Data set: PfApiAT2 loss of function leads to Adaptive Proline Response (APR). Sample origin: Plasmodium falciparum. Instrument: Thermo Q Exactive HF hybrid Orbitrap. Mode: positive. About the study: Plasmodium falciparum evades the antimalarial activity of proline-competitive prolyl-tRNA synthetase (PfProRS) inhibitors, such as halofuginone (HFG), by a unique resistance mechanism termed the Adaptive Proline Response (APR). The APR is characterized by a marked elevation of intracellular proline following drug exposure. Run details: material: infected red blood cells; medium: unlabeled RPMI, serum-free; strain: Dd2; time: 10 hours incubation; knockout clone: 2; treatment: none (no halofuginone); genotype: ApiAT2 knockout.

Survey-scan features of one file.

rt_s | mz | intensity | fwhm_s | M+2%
238 | 163.133 | 1.5e6 | 73 | -
238 | 195.070 | 4.9e5 | 15 | -
238 | 334.326 | 3.0e5 | 6 | -
239 | 699.164 | 4.2e5 | 7 | -
239 | 187.218 | 3.0e5 | 1 | -
240 | 108.081 | 2.6e6 | 5 | -
240 | 717.200 | 2.3e6 | 6 | 36
240 | 186.214 | 8.0e5 | 14 | -
240 | 700.171 | 7.2e5 | 6 | 32
240 | 80.049 | 5.0e5 | 3 | -
240 | 662.202 | 4.0e5 | 6 | -
240 | 89.060 | 3.7e5 | 10 | -
240 | 187.218 | 3.5e5 | 1 | -
241 | 671.155 | 3.3e5 | 7 | -
242 | 187.218 | 3.2e5 | 2 | -
243 | 186.230 | 7.6e5 | 27 | -
244 | 114.092 | 3.4e5 | 7 | -
244 | 654.131 | 9.6e5 | 9 | 32
244 | 618.155 | 1.5e6 | 10 | -
246 | 664.161 | 4.1e5 | 7 | -
246 | 121.040 | 3.5e5 | 4 | -
246 | 339.288 | 5.4e5 | 2 | -
246 | 638.571 | 5.0e5 | 1 | -
246 | 313.273 | 3.7e5 | 1 | -
246 | 612.555 | 3.6e5 | 1 | -
246 | 636.555 | 3.2e5 | 2 | -
246 | 108.081 | 2.9e6 | 7 | -
247 | 186.213 | 7.9e5 | 10 | -
247 | 139.050 | 4.3e5 | 10 | -
247 | 214.180 | 3.6e5 | 14 | -
248 | 121.040 | 3.6e5 | 6 | -
249 | 339.288 | 3.4e5 | 2 | -
249 | 638.571 | 2.8e5 | 3 | -
250 | 108.081 | 2.8e6 | 4 | -
250 | 186.213 | 8.9e5 | 8 | -
250 | 187.218 | 4.2e5 | 6 | -
251 | 338.341 | 8.2e5 | 1 | -
251 | 102.128 | 3.2e5 | 58 | -
251 | 313.273 | 3.1e5 | 3 | -
251 | 612.555 | 3.0e5 | 3 | -
252 | 125.090 | 3.0e5 | 29 | -
253 | 108.081 | 3.0e6 | 4 | -
253 | 334.326 | 4.2e5 | 7 | -
253 | 499.349 | 2.9e5 | 13 | -
253 | 650.181 | 2.5e6 | 5 | 9
253 | 186.213 | 9.2e5 | 5 | -
253 | 186.233 | 3.8e5 | 8 | -
253 | 703.184 | 8.6e5 | 4 | 43
253 | 686.157 | 3.1e5 | 5 | 34
254 | 685.148 | 3.1e5 | 5 | -
255 | 187.218 | 5.2e5 | 6 | -
255 | 214.100 | 2.7e5 | 2 | -
257 | 651.144 | 1.3e6 | 6 | 29
257 | 192.051 | 3.8e5 | 13 | -
257 | 186.215 | 1.1e6 | 5 | -
257 | 80.948 | 4.7e5 | 24 | -
257 | 336.052 | 3.4e5 | 5 | -
257 | 338.341 | 1.2e6 | 1 | -
257 | 339.288 | 6.1e5 | 1 | -
257 | 313.273 | 3.9e5 | 2 | -
257 | 612.555 | 3.6e5 | 2 | -
257 | 638.570 | 3.5e5 | 1 | -
258 | 245.076 | 3.1e5 | 16 | -
258 | 74.096 | 1.8e6 | 3 | -
258 | 133.086 | 2.7e5 | 9 | -
259 | 108.081 | 3.3e6 | 1 | -
259 | 670.182 | 7.0e5 | 18 | -
259 | 187.218 | 5.3e5 | 4 | -
259 | 697.209 | 3.0e5 | 15 | 39
259 | 213.087 | 4.6e5 | 8 | -
259 | 299.100 | 2.9e5 | 6 | -
260 | 187.218 | 6.0e5 | 1 | -
261 | 298.096 | 2.2e6 | 10 | -
261 | 314.091 | 2.1e6 | 10 | -
261 | 186.213 | 1.5e6 | 7 | -
261 | 338.049 | 7.4e5 | 19 | -
261 | 217.104 | 7.0e5 | 11 | -
261 | 446.053 | 5.9e5 | 2 | -
261 | 340.046 | 5.8e5 | 24 | -
261 | 671.176 | 5.5e5 | 17 | -
261 | 444.056 | 4.8e5 | 2 | -
261 | 186.235 | 3.8e5 | 3 | -
261 | 342.043 | 3.2e5 | 1 | -
261 | 177.043 | 2.9e5 | 4 | -
261 | 393.050 | 2.8e5 | 1 | -
261 | 669.179 | 1.5e6 | 17 | -
261 | 614.180 | 4.2e5 | 18 | -
261 | 654.148 | 3.0e5 | 14 | -
261 | 339.288 | 3.3e5 | 4 | -
262 | 338.341 | 7.3e5 | 5 | -
263 | 104.107 | 4.3e5 | 4 | -
264 | 339.118 | 6.7e5 | 4 | -
264 | 83.576 | 4.0e5 | 20 | -
264 | 214.079 | 3.3e5 | 25 | -
264 | 206.081 | 3.1e5 | 3 | -
265 | 153.040 | 5.9e5 | 13 | -
265 | 212.078 | 4.5e5 | 9 | -
265 | 353.047 | 5.0e5 | 11 | -
265 | 102.128 | 4.2e5 | 12 | -
265 | 254.069 | 3.3e5 | 9 | -
